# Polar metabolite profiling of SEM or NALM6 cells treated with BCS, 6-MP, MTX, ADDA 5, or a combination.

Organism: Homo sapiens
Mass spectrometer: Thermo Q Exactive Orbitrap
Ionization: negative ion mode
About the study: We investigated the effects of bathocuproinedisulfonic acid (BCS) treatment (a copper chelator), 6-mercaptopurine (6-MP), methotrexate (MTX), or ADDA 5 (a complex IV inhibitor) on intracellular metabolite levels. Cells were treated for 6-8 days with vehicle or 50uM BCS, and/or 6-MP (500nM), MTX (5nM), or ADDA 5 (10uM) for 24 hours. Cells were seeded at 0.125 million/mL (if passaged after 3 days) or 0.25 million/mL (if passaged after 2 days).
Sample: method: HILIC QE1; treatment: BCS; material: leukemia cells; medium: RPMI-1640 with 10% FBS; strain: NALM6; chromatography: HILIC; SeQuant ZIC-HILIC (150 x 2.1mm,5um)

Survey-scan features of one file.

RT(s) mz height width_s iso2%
388 217.016 5.1e5 6 -
388 375.058 4.9e5 5 -
388 422.005 4.8e5 10 -
388 407.048 4.8e5 7 -
388 342.045 4.7e5 8 -
388 356.986 4.7e5 6 -
388 479.086 4.5e5 7 -
388 491.085 4.4e5 7 -
388 425.004 4.3e5 13 -
388 277.944 4.2e5 4 -
388 264.073 4.1e5 7 -
388 407.029 4.0e5 9 -
394 335.017 5.8e6 6 -
394 109.041 2.8e6 24 -
394 249.043 2.7e6 3 -
394 437.075 2.5e6 3 -
394 382.966 2.5e6 3 -
394 277.038 2.4e6 3 -
394 353.054 2.3e6 3 -
394 195.051 2.2e6 21 -
394 381.049 2.0e6 3 -
394 362.042 1.9e6 3 -
394 465.070 1.9e6 3 -
394 364.058 1.9e6 3 -
394 467.086 1.7e6 3 -
394 276.988 1.6e6 3 -
394 350.054 1.4e6 4 -
394 380.065 1.3e6 3 -
394 246.062 1.2e6 16 -
394 383.065 1.1e6 3 -
394 334.059 1.1e6 4 -
394 298.003 1.1e6 3 -
394 345.075 1.0e6 6 -
394 219.051 9.8e5 35 -
394 185.969 9.5e5 6 -
394 378.049 8.4e5 4 -
394 367.070 8.4e5 5 -
394 352.058 7.9e5 4 -
394 375.086 7.3e5 6 -
394 248.046 7.2e5 4 -
394 436.079 7.1e5 4 -
394 362.054 7.1e5 4 -
394 305.024 7.1e5 4 -
394 377.054 6.9e5 4 -
394 395.064 6.4e5 4 -
394 160.992 5.7e5 8 -
394 349.058 5.5e5 5 -
394 369.085 5.4e5 5 -
394 380.053 5.4e5 4 -
394 393.051 5.3e5 6 -
394 421.080 5.2e5 5 -
394 276.041 5.2e5 4 -
394 284.042 5.0e5 6 -
394 379.069 5.0e5 5 -
394 224.003 4.8e5 4 -
394 373.070 4.5e5 6 -
394 466.089 4.5e5 4 -
394 364.070 4.4e5 5 -
394 251.998 4.3e5 6 -
394 351.038 4.2e5 5 -
394 464.073 4.2e5 5 -
394 333.028 4.2e5 5 -
394 155.035 4.0e5 8 -
396 157.062 8.7e5 16 -
396 168.013 8.5e5 48 -
396 393.080 4.2e5 12 -
397 665.123 6.9e5 11 -
397 331.556 5.3e5 6 -
397 85.004 1.3e6 29 -
401 338.062 3.7e6 4 -
401 664.119 3.4e6 4 -
401 316.991 3.3e6 4 10
401 245.972 2.9e6 4 -
401 291.084 2.3e6 4 -
401 338.078 2.1e6 3 -
401 231.051 2.1e6 3 -
401 351.055 1.4e6 4 -
401 428.096 1.3e6 3 -
401 382.966 1.3e6 5 -
401 365.084 1.3e6 11 -
401 343.034 1.2e6 4 -
401 371.029 1.1e6 4 -
401 229.977 9.4e5 3 -
401 293.069 8.8e5 5 -
401 258.023 8.1e5 4 -
401 349.014 7.7e5 4 -
401 234.062 7.0e5 5 -
401 328.014 6.8e5 5 -
401 325.024 6.4e5 5 -
401 318.083 6.1e5 5 -
401 278.013 6.0e5 5 -
401 242.177 5.8e5 4 -
401 376.050 5.7e5 10 -
401 325.059 5.6e5 5 -
401 265.057 5.3e5 4 -
401 348.056 5.3e5 10 -
401 276.073 4.9e5 5 -
401 247.027 4.8e5 5 -
401 319.067 4.7e5 5 -
401 333.028 4.7e5 5 -
